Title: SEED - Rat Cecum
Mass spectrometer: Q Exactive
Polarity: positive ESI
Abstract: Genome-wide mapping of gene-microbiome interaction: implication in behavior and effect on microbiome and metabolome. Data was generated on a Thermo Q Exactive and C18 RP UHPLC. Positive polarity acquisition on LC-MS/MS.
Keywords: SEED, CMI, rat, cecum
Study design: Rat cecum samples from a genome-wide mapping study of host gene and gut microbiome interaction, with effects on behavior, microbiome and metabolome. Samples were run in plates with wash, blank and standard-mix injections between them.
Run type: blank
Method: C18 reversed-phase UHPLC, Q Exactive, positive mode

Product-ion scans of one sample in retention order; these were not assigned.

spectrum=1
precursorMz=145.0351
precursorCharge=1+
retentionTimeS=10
#Ion m/z	rel. int. (%)
122.0191	100.0
84.9597	15.2
121.9659	15.1
97.0078	7.7
104.0083	3.4
78.9971	2.8
62.9294	2.6
$$$$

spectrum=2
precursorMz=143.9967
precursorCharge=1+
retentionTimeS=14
#Ion m/z	rel. int. (%)
84.9597	100.0
122.0191	59.2
120.0235	33.0
102.9701	17.0
97.0075	11.3
121.9659	7.3
120.9808	4.5
120.9647	4.1
78.9972	3.5
102.0130	3.1
115.9539	2.9
102.9485	2.4
116.9723	2.2
$$$$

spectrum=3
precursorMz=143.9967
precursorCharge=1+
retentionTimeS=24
#Ion m/z	rel. int. (%)
84.9597	100.0
122.0191	65.7
120.0235	40.7
102.9702	16.8
97.0075	12.6
121.9661	7.4
120.9803	6.1
102.0133	4.2
78.9974	2.7
60.9870	2.2
$$$$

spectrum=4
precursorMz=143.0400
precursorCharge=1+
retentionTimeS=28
#Ion m/z	rel. int. (%)
120.0235	100.0
84.9597	96.0
97.0076	21.7
102.9701	17.4
102.0128	9.1
78.9972	6.2
120.9812	5.5
60.9869	3.1
$$$$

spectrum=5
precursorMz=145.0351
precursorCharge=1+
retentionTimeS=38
#Ion m/z	rel. int. (%)
122.0192	100.0
84.9597	12.8
121.9661	12.3
97.0075	6.4
104.0086	3.2
103.9555	2.3
102.9701	2.2
145.0353	2.1
62.9295	2.0
$$$$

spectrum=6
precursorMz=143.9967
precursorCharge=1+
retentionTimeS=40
#Ion m/z	rel. int. (%)
84.9597	100.0
122.0191	66.3
120.0235	42.7
102.9702	14.6
97.0076	13.4
121.9660	9.0
120.9805	4.7
102.0128	3.3
62.9291	2.0
$$$$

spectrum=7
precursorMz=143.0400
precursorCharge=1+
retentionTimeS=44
#Ion m/z	rel. int. (%)
120.0235	100.0
84.9597	96.3
97.0076	22.6
102.9701	17.8
102.0132	8.9
78.9972	5.8
120.9809	4.9
$$$$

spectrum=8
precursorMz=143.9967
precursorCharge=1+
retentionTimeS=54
#Ion m/z	rel. int. (%)
84.9598	100.0
122.0191	64.1
120.0235	39.3
97.0076	15.3
102.9702	14.2
121.9662	9.0
120.9809	5.0
78.9972	3.7
102.0129	3.7
121.0268	2.5
$$$$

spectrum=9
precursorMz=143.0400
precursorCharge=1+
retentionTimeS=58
#Ion m/z	rel. int. (%)
120.0235	100.0
84.9597	91.3
97.0076	18.6
102.9701	16.9
102.0129	9.1
78.9971	6.2
120.9812	5.1
$$$$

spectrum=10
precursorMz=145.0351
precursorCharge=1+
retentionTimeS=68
#Ion m/z	rel. int. (%)
122.0191	100.0
84.9597	15.4
121.9661	10.8
97.0075	8.8
102.9702	2.9
104.0088	2.3
$$$$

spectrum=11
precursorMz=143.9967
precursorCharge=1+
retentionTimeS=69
#Ion m/z	rel. int. (%)
84.9597	100.0
122.0191	58.0
120.0235	37.7
102.9701	17.4
97.0075	10.2
121.9660	8.9
120.9808	4.7
102.0128	4.5
78.9971	3.2
$$$$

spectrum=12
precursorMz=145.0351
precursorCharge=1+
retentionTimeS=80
#Ion m/z	rel. int. (%)
122.0191	100.0
84.9598	13.9
121.9660	11.6
97.0075	8.2
104.0084	2.6
102.9700	2.6
$$$$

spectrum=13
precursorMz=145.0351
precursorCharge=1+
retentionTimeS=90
#Ion m/z	rel. int. (%)
122.0191	100.0
84.9597	14.9
121.9660	10.4
97.0075	7.6
104.0086	3.3
62.9294	2.2
$$$$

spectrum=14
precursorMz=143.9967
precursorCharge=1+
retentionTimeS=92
#Ion m/z	rel. int. (%)
84.9597	100.0
122.0191	58.2
120.0234	37.9
102.9702	17.5
97.0076	12.9
121.9658	7.6
102.0131	4.5
120.9808	3.8
78.9972	3.1
60.9869	2.3
$$$$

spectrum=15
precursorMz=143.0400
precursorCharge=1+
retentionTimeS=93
#Ion m/z	rel. int. (%)
120.0235	100.0
84.9597	82.6
97.0074	21.1
102.9701	14.9
102.0130	10.6
78.9969	5.7
120.9806	3.6
79.0180	3.0
60.9869	2.9
$$$$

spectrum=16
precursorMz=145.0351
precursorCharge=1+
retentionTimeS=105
#Ion m/z	rel. int. (%)
122.0191	100.0
121.9660	14.4
84.9597	12.0
97.0076	7.5
104.0086	3.2
62.9294	2.3
103.9557	2.3
$$$$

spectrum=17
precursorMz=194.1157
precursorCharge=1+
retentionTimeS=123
#Ion m/z	rel. int. (%)
194.1167	100.0
135.0439	54.0
71.9521	13.9
58.0655	13.6
171.0135	6.4
112.9782	5.1
130.9888	3.9
136.0472	3.5
111.9680	1.9
107.0490	1.8
135.1166	1.6
149.0962	1.6
135.0799	1.5
112.9665	1.4
107.0853	1.3
123.0802	1.3
129.9786	1.3
153.0912	1.2
$$$$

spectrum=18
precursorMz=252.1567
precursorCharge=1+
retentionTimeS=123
#Ion m/z	rel. int. (%)
252.1564	100.0
229.0737	4.7
150.0996	4.1
231.0281	3.9
112.9492	3.6
80.0497	3.3
71.9484	3.2
75.0125	3.1
53.0079	2.9
$$$$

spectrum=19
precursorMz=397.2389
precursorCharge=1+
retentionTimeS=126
#Ion m/z	rel. int. (%)
397.2386	100.0
379.2279	20.7
379.3167	6.6
119.8992	5.2
98.9351	4.4
90.8917	4.4
56.0102	4.2
54.9462	4.0
$$$$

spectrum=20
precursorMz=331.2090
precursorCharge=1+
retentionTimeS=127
#Ion m/z	rel. int. (%)
331.2093	100.0
171.0138	84.2
239.1127	30.0
172.0137	23.7
153.0034	15.7
155.0189	14.0
307.2116	8.8
240.1139	6.8
221.1030	4.8
$$$$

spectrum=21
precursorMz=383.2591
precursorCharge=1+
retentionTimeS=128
#Ion m/z	rel. int. (%)
383.2588	100.0
360.2877	6.3
258.2277	6.1
63.0706	5.2
62.9869	4.4
$$$$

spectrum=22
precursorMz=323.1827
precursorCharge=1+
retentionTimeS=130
#Ion m/z	rel. int. (%)
323.1827	100.0
95.0158	15.7
305.1714	9.7
90.9276	3.6
$$$$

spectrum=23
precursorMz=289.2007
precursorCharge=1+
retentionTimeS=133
#Ion m/z	rel. int. (%)
171.0139	100.0
155.0190	20.5
153.0033	20.4
239.1127	13.7
228.2322	12.7
118.0862	9.9
172.0142	6.6
95.0492	3.1
137.0083	2.8
267.0594	2.6
183.1739	2.5
145.0641	2.3
95.0857	2.2
$$$$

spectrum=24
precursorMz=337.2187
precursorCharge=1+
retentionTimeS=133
#Ion m/z	rel. int. (%)
337.2223	100.0
95.0158	70.0
319.2097	23.5
81.0699	21.1
67.0544	17.8
77.0054	12.8
95.0491	12.6
123.0803	10.9
107.0856	10.2
109.0645	9.0
119.0851	8.8
195.0833	8.7
105.0699	8.6
95.0859	7.3
91.0541	7.3
69.0447	6.8
93.0697	6.8
133.1016	6.7
$$$$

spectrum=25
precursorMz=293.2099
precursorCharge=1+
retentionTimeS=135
#Ion m/z	rel. int. (%)
293.2089	100.0
275.2002	46.9
95.0854	33.1
95.0491	31.7
81.0700	12.7
93.0700	12.4
109.0646	12.4
233.1151	11.2
123.0804	10.1
119.0854	9.7
99.0441	9.7
151.1119	9.7
69.0701	9.3
135.1169	7.9
137.0964	7.7
149.0963	7.6
121.1009	7.6
67.0544	7.6
$$$$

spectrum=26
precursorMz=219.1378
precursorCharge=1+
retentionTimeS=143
#Ion m/z	rel. int. (%)
219.1360	100.0
163.0753	23.1
191.1427	12.5
109.0647	12.2
205.1224	12.0
148.1116	10.2
173.1322	9.5
107.0856	8.7
57.0703	8.5
135.0801	7.6
176.1436	7.4
201.1271	7.2
121.1012	5.6
133.1011	4.7
154.9740	4.6
177.1274	4.6
174.1280	4.4
145.1005	4.3
$$$$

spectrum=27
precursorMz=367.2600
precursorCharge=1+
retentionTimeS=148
#Ion m/z	rel. int. (%)
367.2552	100.0
109.1007	2.8
166.9676	2.7
53.9857	2.0
$$$$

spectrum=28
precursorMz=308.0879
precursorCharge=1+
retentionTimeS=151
#Ion m/z	rel. int. (%)
77.0419	100.0
93.0365	80.5
285.0722	75.1
75.0263	44.9
79.0210	39.3
61.0108	29.3
59.0315	28.0
95.0157	22.9
171.0414	12.7
77.0054	11.9
286.0742	10.4
151.0353	10.2
62.9900	10.0
267.0618	9.9
171.0139	5.1
125.0193	4.9
151.1116	4.4
96.9951	4.3
$$$$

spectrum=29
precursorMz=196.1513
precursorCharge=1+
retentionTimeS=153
#Ion m/z	rel. int. (%)
113.9635	100.0
131.9740	44.0
72.9373	19.6
139.1115	7.3
90.9475	5.4
154.9901	3.8
57.0703	2.7
114.9659	2.3
$$$$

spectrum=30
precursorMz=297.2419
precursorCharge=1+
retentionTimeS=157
#Ion m/z	rel. int. (%)
279.2309	100.0
95.0854	90.5
81.0699	76.3
95.0490	75.2
57.0702	62.8
71.0858	60.1
83.0857	59.8
109.1014	55.5
69.0704	54.7
205.1231	45.3
221.1901	41.5
121.1015	39.0
85.0651	38.4
97.1015	37.9
123.1170	36.1
237.2209	35.0
283.0307	33.0
85.1014	32.3
$$$$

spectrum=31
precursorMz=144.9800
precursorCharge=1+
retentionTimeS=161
#Ion m/z	rel. int. (%)
121.9660	100.0
62.9294	19.3
103.9554	11.8
144.9819	4.5
$$$$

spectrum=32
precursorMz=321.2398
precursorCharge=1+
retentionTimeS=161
#Ion m/z	rel. int. (%)
299.0611	100.0
321.2397	59.7
281.0507	10.3
283.0296	9.8
57.0703	8.2
109.1013	3.7
89.0595	3.4
123.1166	2.7
95.0855	2.7
81.0700	2.6
69.0701	2.4
71.0859	2.4
97.1014	2.1
$$$$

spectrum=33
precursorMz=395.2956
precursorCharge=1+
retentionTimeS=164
#Ion m/z	rel. int. (%)
395.2946	100.0
195.1227	7.9
89.0596	7.2
57.0702	6.0
270.9372	3.9
69.0447	3.9
318.3926	3.8
338.1676	3.7
111.0490	3.4
66.9564	3.1
$$$$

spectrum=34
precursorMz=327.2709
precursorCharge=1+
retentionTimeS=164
#Ion m/z	rel. int. (%)
95.0158	100.0
327.2711	64.0
77.0055	27.5
117.0366	10.1
131.0522	9.8
145.0678	7.4
69.0701	5.0
81.0699	4.7
121.0313	4.5
95.0852	3.3
317.2497	3.2
$$$$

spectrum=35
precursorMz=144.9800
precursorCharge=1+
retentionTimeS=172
#Ion m/z	rel. int. (%)
121.9660	100.0
62.9294	19.9
103.9555	14.4
144.9819	4.4
$$$$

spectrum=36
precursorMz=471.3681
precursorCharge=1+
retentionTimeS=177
#Ion m/z	rel. int. (%)
171.0139	100.0
155.0195	11.8
471.3720	11.3
239.1121	10.1
153.0032	7.2
305.7259	5.7
251.1311	4.7
119.9613	4.6
57.9074	4.4
$$$$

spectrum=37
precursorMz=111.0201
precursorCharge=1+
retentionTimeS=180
#Ion m/z	rel. int. (%)
87.0039	100.0
70.0654	71.0
69.0702	16.6
$$$$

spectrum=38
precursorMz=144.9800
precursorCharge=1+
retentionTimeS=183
#Ion m/z	rel. int. (%)
121.9661	100.0
62.9295	17.3
103.9555	13.5
144.9823	3.8
$$$$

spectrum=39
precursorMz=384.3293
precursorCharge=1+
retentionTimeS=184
#Ion m/z	rel. int. (%)
384.3293	100.0
92.0525	13.8
134.8292	3.4
165.8944	3.2
69.0368	2.5
$$$$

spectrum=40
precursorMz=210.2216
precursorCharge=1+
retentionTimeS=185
#Ion m/z	rel. int. (%)
210.2216	100.0
128.9507	29.6
168.0768	29.6
146.9614	21.9
152.0065	8.4
150.0663	5.2
60.9205	3.2
$$$$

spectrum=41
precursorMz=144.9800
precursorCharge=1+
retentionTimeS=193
#Ion m/z	rel. int. (%)
121.9661	100.0
62.9295	18.5
103.9555	12.6
144.9821	4.6
$$$$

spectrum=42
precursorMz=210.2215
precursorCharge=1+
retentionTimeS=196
#Ion m/z	rel. int. (%)
210.2212	100.0
128.9507	45.2
168.0770	37.5
146.9613	29.8
152.0067	10.8
119.9569	9.3
150.0664	7.8
82.9163	5.0
64.8914	4.2
$$$$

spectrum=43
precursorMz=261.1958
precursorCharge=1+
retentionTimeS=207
#Ion m/z	rel. int. (%)
261.1969	100.0
149.8681	8.2
202.1594	7.6
190.1593	7.5
146.8880	6.4
117.9594	6.3
$$$$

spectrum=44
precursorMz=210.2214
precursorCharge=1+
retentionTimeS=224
#Ion m/z	rel. int. (%)
210.2215	100.0
128.9507	43.2
146.9612	31.2
168.0764	25.9
119.9567	14.0
117.9597	8.4
151.8510	6.2
$$$$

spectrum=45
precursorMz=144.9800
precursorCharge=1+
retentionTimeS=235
#Ion m/z	rel. int. (%)
121.9660	100.0
62.9294	19.9
103.9554	13.3
144.9820	4.4
$$$$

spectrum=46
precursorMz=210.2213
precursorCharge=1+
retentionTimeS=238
#Ion m/z	rel. int. (%)
210.2215	100.0
168.0769	38.9
128.9508	37.5
119.9573	26.1
152.0066	14.1
146.9609	10.6
150.0660	9.4
137.1331	6.2
$$$$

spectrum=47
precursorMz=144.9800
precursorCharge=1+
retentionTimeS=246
#Ion m/z	rel. int. (%)
121.9661	100.0
62.9294	20.9
103.9555	12.3
144.9821	5.4
$$$$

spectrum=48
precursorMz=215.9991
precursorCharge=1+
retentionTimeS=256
#Ion m/z	rel. int. (%)
87.9771	100.0
173.9882	24.2
181.0083	13.9
76.1022	11.3
$$$$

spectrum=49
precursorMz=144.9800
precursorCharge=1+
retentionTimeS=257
#Ion m/z	rel. int. (%)
121.9661	100.0
62.9294	21.1
103.9555	13.8
144.9821	4.3
$$$$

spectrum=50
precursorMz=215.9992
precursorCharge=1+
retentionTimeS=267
#Ion m/z	rel. int. (%)
87.9770	100.0
173.9889	37.1
205.0306	8.6
185.7945	7.4
134.9996	7.3
$$$$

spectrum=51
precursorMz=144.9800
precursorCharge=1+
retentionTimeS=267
#Ion m/z	rel. int. (%)
121.9661	100.0
62.9294	18.6
103.9555	12.4
144.9820	4.8
$$$$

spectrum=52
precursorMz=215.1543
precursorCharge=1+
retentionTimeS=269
#Ion m/z	rel. int. (%)
215.1544	100.0
87.9770	27.8
173.9888	11.6
76.0208	2.1
$$$$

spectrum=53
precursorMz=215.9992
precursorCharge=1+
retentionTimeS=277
#Ion m/z	rel. int. (%)
87.9769	100.0
173.9890	39.6
142.8891	9.0
61.9932	8.7
118.0878	8.0
187.1203	7.7
94.1061	7.5
$$$$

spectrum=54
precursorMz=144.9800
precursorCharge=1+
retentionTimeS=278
#Ion m/z	rel. int. (%)
121.9661	100.0
62.9294	18.7
103.9555	12.6
144.9822	4.6
$$$$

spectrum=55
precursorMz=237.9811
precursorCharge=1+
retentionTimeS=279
#Ion m/z	rel. int. (%)
87.9770	100.0
152.9643	11.8
172.1127	6.5
233.1248	6.0
219.0121	5.9
106.0342	5.7
109.1157	5.4
$$$$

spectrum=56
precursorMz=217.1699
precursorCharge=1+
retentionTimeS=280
#Ion m/z	rel. int. (%)
217.1699	100.0
202.1445	4.9
82.0317	4.9
80.9479	4.1
63.0830	4.1
88.8689	3.8
90.9482	3.8
$$$$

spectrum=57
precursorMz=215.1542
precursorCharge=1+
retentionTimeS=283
#Ion m/z	rel. int. (%)
215.1538	100.0
87.9771	28.2
173.9886	11.0
204.9099	2.7
$$$$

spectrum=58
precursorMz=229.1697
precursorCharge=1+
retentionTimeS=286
#Ion m/z	rel. int. (%)
229.1698	100.0
228.1750	11.3
229.1454	4.1
229.0672	3.2
229.1392	3.0
$$$$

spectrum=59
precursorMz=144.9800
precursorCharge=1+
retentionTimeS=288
#Ion m/z	rel. int. (%)
121.9661	100.0
62.9294	19.7
103.9555	13.8
144.9820	4.1
$$$$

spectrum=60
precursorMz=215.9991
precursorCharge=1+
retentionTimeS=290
#Ion m/z	rel. int. (%)
87.9769	100.0
173.9891	28.6
$$$$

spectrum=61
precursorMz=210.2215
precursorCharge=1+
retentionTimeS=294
#Ion m/z	rel. int. (%)
210.2216	100.0
205.3523	6.5
86.3509	6.4
163.6479	6.3
152.0069	5.8
68.5561	5.7
131.6603	5.0
$$$$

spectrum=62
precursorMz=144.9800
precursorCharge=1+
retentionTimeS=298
#Ion m/z	rel. int. (%)
121.9661	100.0
62.9294	18.3
103.9555	13.2
144.9821	4.5
$$$$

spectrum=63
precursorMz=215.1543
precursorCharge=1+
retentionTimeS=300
#Ion m/z	rel. int. (%)
215.1541	100.0
87.9769	29.2
173.9883	15.4
94.8613	2.7
$$$$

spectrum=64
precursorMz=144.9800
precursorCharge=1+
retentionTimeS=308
#Ion m/z	rel. int. (%)
121.9661	100.0
62.9294	18.9
103.9555	13.2
144.9821	4.7
$$$$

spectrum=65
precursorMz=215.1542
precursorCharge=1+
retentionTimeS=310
#Ion m/z	rel. int. (%)
215.1542	100.0
87.9768	24.2
173.9887	13.4
186.1148	3.3
178.0351	2.9
135.9064	2.9
107.1006	2.3
$$$$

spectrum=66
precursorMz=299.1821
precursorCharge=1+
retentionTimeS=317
#Ion m/z	rel. int. (%)
299.1825	100.0
162.9975	9.0
71.9512	7.3
84.1146	6.1
$$$$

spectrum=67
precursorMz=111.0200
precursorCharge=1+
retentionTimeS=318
#Ion m/z	rel. int. (%)
70.0654	100.0
85.8920	8.9
69.0449	7.8
$$$$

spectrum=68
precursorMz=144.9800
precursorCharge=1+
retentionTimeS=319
#Ion m/z	rel. int. (%)
121.9660	100.0
62.9294	18.9
103.9555	14.2
144.9820	4.6
$$$$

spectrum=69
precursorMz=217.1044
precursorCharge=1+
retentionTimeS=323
#Ion m/z	rel. int. (%)
217.1048	100.0
80.9481	15.6
202.1465	13.2
87.9769	10.1
124.0619	7.2
80.9533	6.6
$$$$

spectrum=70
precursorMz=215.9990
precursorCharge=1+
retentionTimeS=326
#Ion m/z	rel. int. (%)
87.9769	100.0
173.9883	55.6
71.0643	9.3
169.0320	8.5
80.9603	7.6
$$$$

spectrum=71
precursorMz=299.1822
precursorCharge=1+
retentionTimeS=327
#Ion m/z	rel. int. (%)
299.1819	100.0
162.9980	11.5
282.2802	9.5
88.1128	6.4
74.8962	5.1
$$$$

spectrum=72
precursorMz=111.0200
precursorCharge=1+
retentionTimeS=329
#Ion m/z	rel. int. (%)
70.0654	100.0
69.0451	12.8
83.0604	9.5
$$$$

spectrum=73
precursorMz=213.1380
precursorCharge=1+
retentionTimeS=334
#Ion m/z	rel. int. (%)
87.9770	100.0
173.9887	57.2
157.4591	10.7
91.9086	10.4
60.6776	10.1
51.1654	10.0
56.2668	8.8
$$$$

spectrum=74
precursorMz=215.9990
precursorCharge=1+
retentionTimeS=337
#Ion m/z	rel. int. (%)
87.9770	100.0
173.9889	60.5
80.9481	14.9
145.9552	10.1
187.8849	9.6
108.0933	8.6
$$$$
